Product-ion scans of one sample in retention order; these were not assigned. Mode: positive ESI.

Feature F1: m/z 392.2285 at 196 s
<peaks>
> 95.1175/6
> 97.0401/20
> 99.1045/24
> 101.0401/9
> 109.1299/8
> 111.0403/9
> 113.1523/26
> 115.0341/10
> 123.1377/13
> 125.0984/8
> 127.0187/9
> 131.1035/6
> 141.1328/6
> 149.1194/10
> 157.0437/19
> 169.0387/6
> 171.1028/8
> 262.1449/9
> 304.2806/10
> 329.2481/12
> 332.2846/11
> 341.3078/6
> 347.2914/8
> 356.1884/11
> 357.1308/32
> 373.3439/7
> 374.2426/51
> 375.1498/100
</peaks>

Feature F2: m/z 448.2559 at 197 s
<peaks>
> 97.0823/16
> 99.0310/13
> 109.0750/14
> 113.1008/15
> 123.0734/15
> 125.1297/6
> 131.0517/6
> 137.0687/8
> 141.0894/10
> 157.1093/16
> 165.0035/6
> 169.1321/27
> 187.0574/8
> 204.1691/8
> 243.0538/6
> 301.1940/7
> 318.2550/40
> 357.2820/6
> 371.2141/16
> 381.3648/7
> 385.3653/7
> 388.2840/7
> 397.2884/11
> 403.3036/12
> 413.2559/32
> 429.3586/8
> 430.3909/26
> 431.2627/100
</peaks>

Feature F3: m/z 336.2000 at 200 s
<peaks>
> 95.0816/6
> 97.0601/10
> 99.1000/8
> 111.0877/8
> 113.1129/7
> 115.1181/18
> 123.0517/12
> 125.1341/5
> 141.1329/5
> 173.0553/5
> 181.1230/6
> 206.2201/5
> 222.1824/9
> 234.1905/6
> 248.1892/8
> 249.2003/6
> 273.1917/12
> 276.1230/13
> 277.0628/11
> 278.2310/18
> 285.0125/6
> 290.2425/9
> 291.2084/7
> 294.2621/7
> 300.2628/12
> 301.2436/15
> 318.1683/100
> 319.1471/58
</peaks>

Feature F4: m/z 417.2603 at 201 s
<peaks>
> 97.0741/7
> 113.1496/6
> 115.0454/4
> 123.0968/6
> 139.0786/3
> 155.0846/3
> 157.1352/8
> 169.1368/4
> 181.1735/3
> 288.2229/4
> 337.1712/4
> 341.1822/19
> 343.1670/4
> 355.0706/8
> 358.2240/9
> 367.2596/3
> 373.2935/7
> 383.1154/27
> 399.4557/7
> 400.3416/17
> 401.2085/100
</peaks>

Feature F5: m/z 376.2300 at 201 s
<peaks>
> 97.0534/11
> 99.0525/37
> 101.0726/6
> 109.1469/4
> 111.0899/7
> 113.0305/12
> 115.1322/5
> 123.0873/8
> 127.1030/4
> 141.1356/7
> 157.0162/50
> 169.0866/7
> 171.1373/4
> 183.1723/3
> 191.1939/4
> 209.1065/11
> 215.0838/4
> 246.1914/4
> 299.1417/9
> 301.2179/3
> 313.2882/8
> 317.0058/3
> 325.2151/6
> 331.2173/4
> 341.1132/43
> 357.3092/4
> 358.3827/19
> 359.1917/100
</peaks>

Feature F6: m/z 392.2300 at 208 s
<peaks>
> 99.1308/22
> 109.1125/10
> 111.0561/14
> 113.0674/29
> 115.1051/13
> 123.1127/20
> 125.1373/7
> 127.1266/9
> 141.1854/9
> 149.0738/18
> 149.9921/7
> 157.0594/27
> 167.1592/12
> 169.1901/8
> 171.1831/7
> 262.2430/10
> 280.1451/8
> 315.2298/7
> 329.2158/20
> 332.2118/12
> 333.1901/7
> 334.2761/7
> 341.1963/11
> 356.1926/12
> 357.1859/42
> 373.3641/15
> 374.3012/58
> 375.2053/100
</peaks>

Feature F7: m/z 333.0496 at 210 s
<peaks>
> 163.1410/4
> 176.9861/3
> 189.1676/6
> 205.1929/4
> 219.2135/6
> 221.1425/4
> 235.2289/4
> 239.2851/4
> 245.2121/4
> 257.1077/4
> 269.1071/4
> 270.2125/3
> 273.1382/17
> 275.0725/9
> 287.0526/36
> 288.3098/4
> 289.2937/7
> 291.0332/9
> 297.2351/10
> 298.1098/4
> 305.1273/24
> 305.8241/3
> 315.1813/100
> 316.2252/23
</peaks>

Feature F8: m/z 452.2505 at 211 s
<peaks>
> 95.0578/11
> 97.1213/22
> 99.0412/46
> 101.1241/14
> 111.0284/25
> 113.0938/43
> 115.0798/17
> 123.1189/27
> 131.0198/11
> 137.0776/11
> 157.1447/20
> 322.2579/24
> 363.3159/12
> 387.3588/19
> 388.2640/40
> 389.3443/13
> 391.2869/16
> 392.3026/20
> 393.3512/12
> 395.1128/41
> 396.1682/74
> 407.2661/12
> 416.0903/16
> 418.2426/15
> 433.2566/58
> 434.2665/100
> 435.2355/45
> 443.5311/13
</peaks>

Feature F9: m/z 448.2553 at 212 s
<peaks>
> 97.0388/11
> 99.0455/19
> 101.0956/6
> 109.0973/12
> 111.1035/7
> 113.0268/11
> 115.0605/14
> 123.1207/14
> 125.1119/7
> 127.0745/6
> 137.0335/7
> 141.0090/10
> 155.1188/7
> 157.0106/11
> 169.0365/25
> 171.1726/7
> 204.1598/7
> 301.0698/7
> 318.1506/27
> 371.2766/14
> 381.2885/7
> 385.1835/10
> 397.1758/5
> 403.3559/8
> 412.2761/6
> 413.1621/36
> 430.3501/30
> 431.1746/100
</peaks>

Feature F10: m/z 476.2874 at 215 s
<peaks>
> 97.0647/56
> 99.0438/100
> 111.0803/47
> 113.0598/74
> 115.0760/56
> 123.0423/46
> 123.0803/61
> 125.0600/38
> 133.0863/82
> 142.0899/32
> 163.0745/33
> 169.0875/37
> 254.9585/27
> 267.0667/31
> 289.1153/29
> 298.0168/35
> 363.1721/38
> 417.1937/31
> 417.2299/28
> 421.7057/33
> 459.2654/47
</peaks>

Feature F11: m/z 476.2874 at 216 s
<peaks>
> 123.1468/6
> 157.1736/4
> 211.1949/4
> 261.1472/4
> 291.1456/5
> 303.2819/4
> 319.2746/4
> 329.3129/4
> 331.2813/4
> 346.3836/6
> 347.3073/10
> 357.2477/4
> 363.2590/4
> 373.3079/4
> 377.2433/6
> 389.2974/10
> 400.3349/4
> 403.1717/6
> 414.3018/3
> 415.3817/5
> 417.3050/15
> 419.2645/13
> 431.3257/9
> 433.2738/8
> 441.3585/10
> 442.2986/8
> 459.2104/100
> 460.3057/55
</peaks>

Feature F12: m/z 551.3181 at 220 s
<peaks>
> 267.1052/9
> 293.3559/9
> 306.9888/20
> 321.2423/12
> 333.2005/8
> 337.2659/11
> 351.2338/10
> 363.1563/12
> 365.0442/16
> 377.0181/12
> 379.2336/10
> 393.2369/11
> 421.2650/28
> 435.1428/10
> 437.2682/18
> 451.2668/10
> 453.2917/8
> 461.4185/9
> 463.3105/16
> 475.3359/8
> 489.3799/10
> 491.2057/33
> 493.2726/32
> 515.3167/12
> 516.3278/9
> 519.3906/11
> 533.1921/100
> 534.2933/20
</peaks>

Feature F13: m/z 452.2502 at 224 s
<peaks>
> 97.0743/9
> 99.0485/28
> 111.1030/8
> 113.1517/18
> 123.0579/15
> 139.0884/6
> 157.1476/11
> 169.2104/9
> 279.1830/7
> 322.2380/10
> 351.3643/8
> 363.2636/9
> 378.2321/7
> 388.2494/43
> 390.3316/8
> 391.3930/13
> 392.1937/16
> 393.3040/7
> 394.2446/9
> 395.0857/28
> 396.1297/90
> 416.2090/7
> 417.2223/19
> 418.3169/7
> 420.3939/7
> 433.3755/26
> 434.2983/100
> 435.3028/48
</peaks>

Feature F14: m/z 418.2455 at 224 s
<peaks>
> 99.0852/3
> 123.0910/6
> 148.9108/5
> 167.0405/4
> 177.1224/3
> 193.1741/4
> 263.1457/3
> 275.2020/12
> 287.2169/4
> 289.2346/4
> 293.2552/5
> 299.1151/5
> 305.2207/5
> 319.1440/4
> 331.2970/9
> 342.1951/5
> 356.2540/5
> 359.1048/21
> 361.1796/9
> 363.1960/4
> 373.2006/13
> 375.3137/7
> 383.2825/14
> 384.1897/9
> 387.3465/4
> 391.4749/5
> 401.1975/100
> 402.1773/49
</peaks>

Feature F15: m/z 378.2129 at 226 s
<peaks>
> 95.1326/19
> 97.0550/49
> 99.0627/90
> 113.0505/56
> 115.1136/42
> 121.1305/10
> 123.0828/49
> 125.1143/17
> 139.1066/12
> 141.0987/23
> 155.1331/9
> 157.1331/56
> 159.1148/18
> 160.9912/12
> 169.1160/11
> 171.1628/14
> 231.1476/11
> 248.2062/52
> 256.8881/10
> 271.1920/10
> 315.1544/11
> 318.2001/27
> 320.2732/10
> 332.3449/10
> 334.1930/10
> 343.2202/38
> 360.2413/100
> 361.1831/91
</peaks>

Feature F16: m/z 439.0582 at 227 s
<peaks>
> 109.0317/6
> 121.0318/10
> 139.0426/43
> 256.9974/7
> 275.0077/20
> 287.0076/5
> 305.0185/17
> 316.9636/10
> 332.9954/4
> 346.9745/78
> 348.9903/10
> 363.0063/73
> 379.0013/12
> 381.0164/7
> 393.0167/100
> 409.0481/9
> 411.0274/8
> 425.0430/5
> 439.0587/36
</peaks>

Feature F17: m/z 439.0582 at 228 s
<peaks>
> 137.0683/5
> 181.1529/5
> 195.1631/10
> 209.0425/9
> 223.1882/6
> 237.2346/6
> 251.2823/9
> 253.1675/7
> 265.1306/5
> 267.1327/12
> 281.1928/7
> 295.2392/6
> 307.2187/8
> 309.1653/15
> 323.1833/5
> 325.1863/14
> 339.1703/7
> 351.2248/15
> 365.2646/6
> 375.2366/5
> 378.3542/6
> 379.2049/29
> 381.1978/7
> 393.0513/100
> 403.2927/9
> 420.3398/12
> 421.3185/50
> 425.1309/6
</peaks>

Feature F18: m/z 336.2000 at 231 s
<peaks>
> 97.1082/10
> 99.0388/11
> 113.1411/7
> 115.0881/11
> 131.1206/7
> 139.1665/5
> 141.0797/12
> 157.1745/8
> 178.0788/7
> 180.8809/8
> 185.2256/6
> 206.1888/6
> 222.2227/6
> 236.0320/6
> 248.1172/7
> 269.2598/6
> 272.9908/6
> 276.1887/15
> 278.0614/12
> 285.2179/7
> 290.2365/9
> 292.3494/12
> 294.2287/5
> 300.2757/15
> 301.2212/20
> 308.2027/10
> 318.1980/100
> 319.2259/67
</peaks>

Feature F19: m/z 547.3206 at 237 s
<peaks>
> 229.2302/4
> 235.1882/5
> 245.1926/3
> 266.7765/4
> 271.1920/3
> 279.1866/3
> 285.2660/5
> 374.3513/3
> 416.0459/6
> 417.2707/47
> 418.2712/22
> 425.9664/4
> 433.3947/3
> 449.1906/6
> 459.3687/5
> 465.3507/3
> 470.2722/4
> 473.3454/5
> 487.1857/10
> 489.3225/12
> 501.2933/12
> 503.3422/4
> 511.5255/8
> 512.3953/14
> 515.3948/7
> 528.6411/28
> 529.4026/100
> 530.3423/78
</peaks>

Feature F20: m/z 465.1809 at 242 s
<peaks>
> 331.1718/4
> 377.1212/3
> 387.2350/62
> 409.1393/49
> 433.1927/100
> 447.3244/5
</peaks>

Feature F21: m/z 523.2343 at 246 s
<peaks>
> 265.1357/6
> 279.1761/13
> 291.1909/8
> 293.2166/12
> 295.1298/7
> 309.1857/12
> 333.2821/6
> 337.1027/7
> 351.3199/7
> 363.2486/8
> 365.2641/11
> 377.3567/6
> 391.2417/6
> 393.2794/13
> 409.2497/11
> 423.2314/9
> 435.2690/14
> 449.2541/9
> 463.1023/32
> 465.1637/100
> 477.3832/10
> 479.3593/6
> 487.3336/7
> 488.4144/8
> 491.3484/9
> 504.6002/34
> 505.3620/61
> 506.3543/5
</peaks>

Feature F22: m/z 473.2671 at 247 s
<peaks>
> 123.1267/7
> 197.1899/6
> 211.1407/6
> 230.2179/51
> 255.1802/11
> 267.1891/10
> 269.2090/7
> 279.1764/6
> 283.1628/13
> 285.1722/6
> 311.0576/6
> 329.2970/6
> 341.0536/11
> 343.2461/16
> 369.3037/7
> 371.0735/6
> 375.0379/10
> 385.2954/22
> 409.2760/13
> 413.1309/26
> 415.1845/13
> 417.3059/11
> 427.3664/14
> 437.1636/26
> 438.3443/17
> 454.4923/20
> 455.3085/100
> 456.2770/65
</peaks>

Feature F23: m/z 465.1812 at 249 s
<peaks>
> 331.1761/4
> 377.1124/3
> 387.2212/64
> 409.1245/50
> 433.1745/100
</peaks>

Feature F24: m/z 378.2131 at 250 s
<peaks>
> 85.0681/14
> 97.0218/58
> 99.0038/100
> 101.0429/51
> 109.0281/13
> 111.1085/37
> 113.0015/63
> 115.0135/83
> 123.0724/52
> 125.1290/15
> 131.1146/12
> 137.1456/21
> 139.1010/13
> 141.1083/71
> 142.1727/23
> 155.1203/18
> 157.1421/32
> 159.0734/19
> 171.0621/15
> 191.1322/12
> 231.1428/12
> 248.0898/48
> 317.9938/11
> 322.0849/19
> 343.1880/24
> 359.1596/17
> 360.1657/42
> 361.2271/50
</peaks>

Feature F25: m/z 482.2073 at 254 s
<peaks>
> 251.1929/4
> 295.2024/3
> 351.2114/4
> 393.2733/3
> 394.3573/3
> 419.3286/4
> 421.2798/7
> 422.2254/4
> 424.2554/4
> 436.3417/3
> 446.6510/4
> 447.3657/4
> 463.3579/14
> 464.4721/27
> 465.2379/100
</peaks>

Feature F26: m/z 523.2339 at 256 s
<peaks>
> 265.2255/4
> 267.1594/4
> 279.2549/3
> 281.1003/4
> 307.1286/3
> 365.2418/3
> 393.1768/3
> 395.2247/4
> 407.4247/3
> 409.3327/4
> 447.3070/4
> 463.3616/14
> 465.2787/100
> 504.5044/12
> 505.4081/18
> 506.1411/7
</peaks>

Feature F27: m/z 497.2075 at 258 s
<peaks>
> 197.0485/14
> 401.2267/43
> 419.1974/100
> 439.1681/3
> 440.1471/12
> 441.1457/8
> 447.1551/23
> 465.1797/53
> 479.1893/29
</peaks>

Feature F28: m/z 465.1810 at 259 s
<peaks>
> 331.1699/4
> 387.2029/64
> 409.1293/49
> 433.1755/100
> 433.7894/3
</peaks>

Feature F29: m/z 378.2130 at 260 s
<peaks>
> 95.1334/18
> 99.0397/82
> 100.9638/28
> 109.0920/12
> 111.0383/28
> 113.0589/28
> 115.0298/47
> 116.9807/12
> 123.0805/24
> 127.0895/12
> 141.0272/36
> 142.1404/15
> 147.0632/20
> 155.1807/16
> 157.0516/63
> 231.1559/15
> 248.0762/51
> 315.1439/12
> 318.1684/31
> 319.2714/25
> 321.1693/32
> 322.0485/97
> 342.4191/16
> 343.2428/49
> 348.2117/14
> 359.6663/27
> 360.3568/91
> 361.2615/100
</peaks>

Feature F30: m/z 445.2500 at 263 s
<peaks>
> 123.0525/5
> 181.1045/5
> 197.1805/6
> 255.1556/5
> 311.2448/5
> 312.1885/5
> 313.2095/12
> 315.2531/6
> 329.1172/8
> 341.1148/7
> 347.1756/6
> 355.2786/4
> 357.0893/12
> 363.2083/6
> 369.1810/6
> 371.1369/6
> 383.2576/5
> 385.1886/14
> 387.1325/10
> 391.4792/5
> 399.1927/13
> 403.2482/6
> 409.2835/19
> 410.1641/14
> 427.1855/100
> 428.1790/52
> 429.0659/69
> 436.8587/21
</peaks>

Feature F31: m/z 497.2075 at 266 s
<peaks>
> 197.0764/12
> 401.2411/44
> 419.2314/100
> 439.1527/5
> 440.1786/20
> 441.1767/10
> 447.1904/20
> 465.2132/54
> 479.2446/28
</peaks>

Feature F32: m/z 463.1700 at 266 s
<peaks>
> 275.0089/14
> 351.0405/20
> 407.1029/100
> 463.1650/29
</peaks>

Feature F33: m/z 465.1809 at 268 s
<peaks>
> 331.1485/4
> 387.1906/63
> 409.1384/28
> 433.1727/100
</peaks>

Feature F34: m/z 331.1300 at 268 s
<peaks>
> 83.0902/10
> 101.0615/4
> 175.0163/64
> 181.0354/7
> 227.1433/9
> 231.0955/38
> 271.1680/4
> 275.0300/100
> 313.1864/11
> 314.1855/3
</peaks>

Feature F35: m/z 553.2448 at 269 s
<peaks>
> 237.0975/4
> 267.0963/4
> 293.0441/4
> 307.1942/3
> 309.1069/5
> 337.2072/3
> 365.2784/3
> 423.2097/4
> 465.0970/23
> 466.1337/19
> 479.1282/4
> 493.2130/6
> 494.5529/3
> 495.1723/100
> 507.3351/4
> 534.3507/3
> 535.3052/12
</peaks>

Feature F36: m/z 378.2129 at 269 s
<peaks>
> 83.1000/9
> 95.1210/12
> 99.0025/55
> 101.1392/16
> 109.0978/14
> 111.1247/21
> 112.9845/29
> 115.1465/33
> 123.0903/16
> 125.0324/9
> 137.0817/15
> 139.0735/12
> 141.0171/17
> 148.1031/9
> 155.0745/9
> 157.0984/50
> 159.0756/9
> 171.1657/9
> 248.2100/23
> 311.1880/8
> 318.2592/17
> 321.2500/24
> 322.0510/52
> 342.0778/11
> 343.1369/20
> 348.0924/16
> 360.1240/80
> 361.1409/100
</peaks>

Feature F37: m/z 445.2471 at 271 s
<peaks>
> 155.0841/6
> 159.1677/4
> 185.0697/4
> 191.1631/4
> 223.1890/5
> 242.0045/4
> 271.2046/4
> 283.1199/5
> 291.1354/4
> 313.2561/10
> 315.0954/7
> 325.1636/5
> 329.2587/4
> 331.3076/4
> 339.3907/7
> 341.0234/5
> 345.1729/8
> 373.4130/5
> 381.8399/6
> 385.2513/7
> 399.2446/15
> 401.2464/8
> 409.3225/9
> 410.3397/7
> 427.2467/100
> 428.2552/29
> 429.1164/56
> 436.8488/8
</peaks>

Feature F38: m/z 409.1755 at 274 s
<peaks>
> 123.1243/8
> 137.0514/7
> 181.1311/6
> 193.2147/7
> 223.1676/8
> 237.1442/9
> 238.9580/6
> 245.1657/8
> 253.1955/6
> 279.2249/10
> 295.1852/13
> 307.2446/9
> 309.1567/9
> 321.2479/14
> 331.1110/54
> 335.2450/6
> 347.2059/8
> 349.1670/32
> 351.0776/18
> 352.0810/9
> 353.0915/9
> 363.2450/15
> 365.2944/9
> 373.3534/15
> 377.0892/73
> 390.2108/15
> 391.2420/100
> 392.1924/8
</peaks>

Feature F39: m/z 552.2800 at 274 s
<peaks>
> 157.1584/7
> 268.1576/5
> 307.2753/6
> 308.2785/6
> 321.2612/6
> 323.1945/5
> 337.2449/7
> 347.1073/9
> 379.1889/5
> 421.3324/7
> 422.3083/12
> 435.9110/10
> 448.2638/6
> 465.2167/100
> 477.3861/7
> 478.3891/7
> 491.1609/14
> 492.2133/12
> 493.2962/12
> 494.3721/17
> 507.2923/6
> 508.1807/6
> 516.4936/9
> 517.3367/20
> 523.0261/5
> 533.4367/26
> 534.4749/33
> 535.3722/35
</peaks>

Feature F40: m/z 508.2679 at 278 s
<peaks>
> 122.0096/100
> 123.0378/4
> 157.0679/3
> 335.2301/3
> 378.2062/3
> 419.2430/4
> 433.1700/3
> 447.1524/5
> 448.2454/5
> 450.3092/3
> 472.5312/4
> 473.3080/6
> 489.4190/13
> 490.2774/20
> 491.2998/13
</peaks>

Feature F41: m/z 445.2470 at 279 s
<peaks>
> 136.9783/13
> 139.0888/8
> 141.0639/7
> 212.1086/6
> 223.2507/6
> 226.1404/4
> 237.1622/8
> 267.2406/5
> 281.1693/8
> 289.0990/5
> 300.1680/4
> 329.2627/12
> 340.1645/6
> 341.2572/15
> 357.2243/11
> 367.4541/10
> 368.1473/10
> 378.3163/6
> 381.2772/9
> 387.0866/9
> 389.3172/8
> 399.2957/12
> 409.4117/33
> 410.2508/6
> 427.3262/100
> 428.2550/32
> 429.1832/50
> 436.7898/27
</peaks>

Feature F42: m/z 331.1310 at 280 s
<peaks>
> 83.0426/9
> 101.0670/5
> 174.9927/67
> 181.0689/7
> 227.0028/9
> 231.0672/37
> 275.0742/100
> 313.2345/4
</peaks>

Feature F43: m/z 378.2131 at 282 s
<peaks>
> 83.0718/12
> 85.0565/13
> 95.0955/12
> 97.0479/28
> 99.0760/71
> 101.1232/32
> 113.0550/49
> 115.0873/40
> 123.1220/37
> 141.1660/22
> 153.0284/11
> 155.0675/20
> 157.0715/54
> 159.0603/11
> 165.1546/10
> 171.1782/15
> 248.1867/36
> 287.2261/15
> 289.2315/11
> 290.2534/10
> 301.2694/11
> 311.3454/14
> 318.2249/25
> 332.3374/10
> 343.1100/46
> 359.3780/21
> 360.2750/82
> 361.2067/100
</peaks>

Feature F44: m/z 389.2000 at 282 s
<peaks>
> 277.0738/4
> 331.1290/4
> 332.1347/27
> 333.1368/100
> 389.1981/32
</peaks>

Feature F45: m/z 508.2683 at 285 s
<peaks>
> 122.0247/100
> 141.1088/5
> 157.1297/7
> 169.1926/3
> 179.1657/3
> 320.2298/4
> 321.0551/5
> 335.1518/4
> 378.2739/9
> 406.0260/3
> 407.2331/3
> 419.3855/5
> 420.4675/6
> 445.4196/5
> 446.5276/4
> 447.3219/5
> 448.2327/11
> 449.3190/4
> 457.1145/5
> 473.2339/9
> 489.3917/18
> 490.3968/35
> 491.2686/27
</peaks>

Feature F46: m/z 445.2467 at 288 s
<peaks>
> 171.1988/6
> 181.0510/6
> 199.1575/6
> 225.2663/5
> 239.1989/6
> 259.2671/6
> 277.2467/6
> 317.3405/7
> 330.3333/6
> 341.1855/8
> 345.3171/5
> 348.2409/5
> 353.2259/5
> 355.2010/6
> 357.3745/5
> 363.1022/8
> 369.1199/7
> 370.2835/9
> 385.3624/12
> 395.4428/6
> 399.3221/11
> 401.2475/9
> 409.3192/21
> 410.3734/20
> 427.2881/100
> 428.3259/63
> 429.1933/75
> 436.8338/47
</peaks>

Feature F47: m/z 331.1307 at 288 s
<peaks>
> 83.0911/7
> 123.1372/3
> 175.0311/70
> 181.0998/5
> 227.1700/12
> 231.0172/32
> 243.0586/4
> 253.1220/11
> 255.0374/6
> 270.3339/6
> 271.1793/8
> 273.1429/3
> 275.0541/100
> 285.2031/6
> 303.3202/3
> 313.1918/43
> 314.1654/18
</peaks>

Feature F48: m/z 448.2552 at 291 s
<peaks>
> 97.0791/14
> 99.0428/13
> 109.0247/13
> 111.0360/10
> 113.0588/13
> 115.1513/15
> 123.0694/14
> 141.0760/14
> 157.0729/18
> 169.1682/23
> 187.1502/10
> 204.1302/11
> 318.2629/37
> 353.3433/19
> 354.2581/15
> 371.1823/13
> 381.2600/8
> 385.2526/8
> 388.2183/8
> 391.1192/21
> 392.2106/16
> 397.2405/8
> 403.2400/15
> 412.3835/12
> 413.2954/32
> 429.4042/18
> 430.4153/44
> 431.2247/100
</peaks>

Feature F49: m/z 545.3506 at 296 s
<peaks>
> 245.1017/7
> 283.1494/9
> 295.0890/9
> 328.1959/7
> 345.2567/9
> 355.2185/8
> 357.2103/11
> 371.2279/10
> 372.2238/7
> 391.2430/9
> 399.2738/10
> 413.2156/8
> 415.2714/19
> 423.4255/9
> 447.1057/10
> 455.2657/10
> 457.3292/15
> 468.3751/8
> 469.3002/12
> 485.2578/21
> 487.3646/23
> 499.4916/11
> 501.4176/11
> 509.3632/24
> 510.3032/33
> 513.4351/20
> 527.1903/100
> 528.2497/81
</peaks>

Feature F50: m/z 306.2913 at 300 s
<peaks>
> 99.0427/5
> 101.1085/5
> 115.0439/4
> 125.1398/8
> 157.0974/7
> 165.0587/4
> 169.0963/11
> 177.0436/4
> 180.2108/3
> 185.1984/10
> 187.2073/4
> 207.2426/10
> 208.1661/5
> 215.1168/5
> 225.2146/5
> 235.1962/4
> 243.1858/21
> 246.2576/10
> 247.1086/7
> 248.1874/6
> 255.1526/5
> 261.2080/5
> 264.1295/8
> 270.3004/11
> 271.1719/25
> 278.2665/8
> 288.2212/70
> 289.1159/100
</peaks>

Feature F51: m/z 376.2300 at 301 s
<peaks>
> 97.0209/11
> 99.0464/35
> 101.0976/7
> 109.0790/4
> 111.1318/6
> 113.0725/12
> 115.1142/8
> 123.1291/5
> 127.1282/4
> 141.0080/8
> 157.0908/51
> 169.0911/5
> 171.1497/4
> 181.0869/4
> 215.1454/4
> 299.0434/9
> 313.1918/5
> 316.1565/7
> 317.2617/4
> 318.3395/4
> 319.0920/19
> 320.1045/37
> 325.2636/4
> 340.1736/4
> 341.1428/43
> 357.4074/6
> 358.3410/20
> 359.1972/100
</peaks>

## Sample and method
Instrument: LTQ Velos ETD
Preparation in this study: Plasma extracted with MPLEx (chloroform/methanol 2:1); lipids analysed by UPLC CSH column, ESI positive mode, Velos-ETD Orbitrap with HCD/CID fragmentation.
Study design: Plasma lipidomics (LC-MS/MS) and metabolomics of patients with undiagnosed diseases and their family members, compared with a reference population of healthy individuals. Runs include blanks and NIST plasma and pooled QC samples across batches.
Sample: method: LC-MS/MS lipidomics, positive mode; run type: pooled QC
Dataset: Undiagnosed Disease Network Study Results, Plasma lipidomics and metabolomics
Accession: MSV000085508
